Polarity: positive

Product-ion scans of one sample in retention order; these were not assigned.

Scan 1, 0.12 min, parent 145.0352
above 25% of base peak: [84.9598 / 122.0193 / 102.9703]
5-25%: [121.9662 / 120.9809]

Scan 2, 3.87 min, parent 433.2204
above 25% of base peak: [433.2202]
below 5%: [119.0856 / 107.0856 / 120.0662 / 311.0577 / 308.1128 / 69.0700 / 396.8025 / 70.0654 / 253.0304]

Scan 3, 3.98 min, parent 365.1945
above 25% of base peak: [365.1939]
5-25%: [126.0219 / 95.0856 / 84.0812 / 156.1019 / 197.0951 / 114.0663 / 105.0699 / 104.8852 / 192.8167]

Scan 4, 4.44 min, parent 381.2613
above 25% of base peak: [381.2629]
below 5%: [145.1011 / 81.0702 / 119.0854 / 93.0699 / 83.0862 / 359.1746 / 363.2536 / 72.0810 / 183.2086]

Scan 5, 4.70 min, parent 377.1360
above 25% of base peak: [377.1368]
below 5%: [137.0458 / 257.0787 / 86.0967 / 126.0222 / 358.2744 / 359.2227 / 131.0855 / 93.0703 / 105.0702]

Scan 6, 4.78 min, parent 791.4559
above 25% of base peak: [791.4573]
5-25%: [70.0655 / 86.0966 / 120.0811 / 469.9336 / 740.6637 / 481.2119 / 335.7046 / 69.9920 / 103.0275]

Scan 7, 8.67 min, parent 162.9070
above 25% of base peak: [127.9845 / 58.0602]

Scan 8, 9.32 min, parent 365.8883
above 25% of base peak: [129.9877 / 184.8888]
5-25%: [90.9769 / 62.9823 / 158.9642 / 263.0127 / 260.7174]

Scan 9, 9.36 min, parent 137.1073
above 25% of base peak: [137.1073]
below 5%: [96.0553]
